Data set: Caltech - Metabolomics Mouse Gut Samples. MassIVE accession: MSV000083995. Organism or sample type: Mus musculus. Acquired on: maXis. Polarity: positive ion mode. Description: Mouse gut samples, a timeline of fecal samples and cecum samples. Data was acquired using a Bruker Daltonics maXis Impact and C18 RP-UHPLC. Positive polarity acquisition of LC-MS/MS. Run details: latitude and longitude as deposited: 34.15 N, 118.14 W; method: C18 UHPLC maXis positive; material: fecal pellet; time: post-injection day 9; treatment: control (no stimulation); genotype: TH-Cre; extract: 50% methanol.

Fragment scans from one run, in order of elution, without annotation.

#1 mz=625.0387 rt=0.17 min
S [above 33% of base peak]: m/z 622.0289
M [8-33%]: m/z 623.0323, 540.0060
W [below 8%]: m/z 477.9883, 558.0172, 393.9687, 475.9935, 455.9873

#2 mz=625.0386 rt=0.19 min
S [above 33% of base peak]: m/z 622.0287
M [8-33%]: m/z 623.0302, 540.0060
W [below 8%]: m/z 477.9888, 558.0168, 393.9699, 475.9951, 455.9871, 413.9766

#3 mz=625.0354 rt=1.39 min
S [above 33% of base peak]: m/z 622.0288
M [8-33%]: m/z 623.0311, 540.0063
W [below 8%]: m/z 477.9888, 558.0170, 393.9707, 455.9881

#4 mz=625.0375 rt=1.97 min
S [above 33% of base peak]: m/z 622.0286
M [8-33%]: m/z 623.0321, 540.0057
W [below 8%]: m/z 477.9885, 558.0159, 393.9701, 455.9873, 475.9949

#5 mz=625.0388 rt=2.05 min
S [above 33% of base peak]: m/z 622.0291
M [8-33%]: m/z 623.0317, 540.0060
W [below 8%]: m/z 477.9892, 558.0168, 393.9700, 475.9919, 455.9878

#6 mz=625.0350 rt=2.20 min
S [above 33% of base peak]: m/z 622.0289
M [8-33%]: m/z 623.0320, 540.0057
W [below 8%]: m/z 477.9897, 558.0163, 475.9938, 393.9707, 455.9865

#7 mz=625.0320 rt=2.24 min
S [above 33% of base peak]: m/z 622.0285
M [8-33%]: m/z 623.0320, 540.0059
W [below 8%]: m/z 477.9897, 558.0178, 393.9701, 475.9951, 455.9861

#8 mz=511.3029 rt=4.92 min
S [above 33% of base peak]: m/z 511.3032
W [below 8%]: m/z 467.3096

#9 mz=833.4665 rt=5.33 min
S [above 33% of base peak]: m/z 833.4676

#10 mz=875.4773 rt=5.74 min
S [above 33% of base peak]: m/z 875.4786
W [below 8%]: m/z 90.0949

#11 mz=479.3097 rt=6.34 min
S [above 33% of base peak]: m/z 479.3137
W [below 8%]: m/z 405.1580

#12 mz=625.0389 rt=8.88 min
S [above 33% of base peak]: m/z 622.0289
M [8-33%]: m/z 623.0309, 540.0059
W [below 8%]: m/z 477.9887, 558.0165, 393.9724, 475.9941, 455.9881

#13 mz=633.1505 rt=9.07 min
S [above 33% of base peak]: m/z 633.1501

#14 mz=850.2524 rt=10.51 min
S [above 33% of base peak]: m/z 355.0691
M [8-33%]: m/z 371.1008, 359.0279, 356.0691, 223.0633, 429.0876, 299.0623, 285.0081, 357.0660, 372.1014

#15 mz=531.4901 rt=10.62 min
S [above 33% of base peak]: m/z 531.4842
W [below 8%]: m/z 318.7890, 336.8044, 453.7800, 381.7960, 426.7989

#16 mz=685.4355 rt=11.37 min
S [above 33% of base peak]: m/z 685.4359
W [below 8%]: m/z 559.5225

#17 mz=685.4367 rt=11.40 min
S [above 33% of base peak]: m/z 685.4360
W [below 8%]: m/z 559.5176

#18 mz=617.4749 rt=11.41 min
S [above 33% of base peak]: m/z 559.5163
M [8-33%]: m/z 560.5203, 477.9874, 540.0038, 475.9907
W [below 8%]: m/z 558.0143, 615.5811, 455.9912, 415.9727, 561.5229

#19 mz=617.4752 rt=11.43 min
S [above 33% of base peak]: m/z 559.5152, 560.5198
M [8-33%]: m/z 540.0088, 477.9843, 558.0226, 561.5229
W [below 8%]: m/z 80.9494, 615.5807, 475.9972, 413.9751

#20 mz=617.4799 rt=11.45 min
S [above 33% of base peak]: m/z 559.5156, 560.5217, 540.0088
M [8-33%]: m/z 477.9897
W [below 8%]: m/z 393.9687, 558.0089, 351.9618, 455.9776, 415.9798, 456.0060

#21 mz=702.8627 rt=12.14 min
S [above 33% of base peak]: m/z 226.9500
M [8-33%]: m/z 158.9635, 362.9253
W [below 8%]: m/z 227.9545, 90.9763, 430.9114, 294.9373
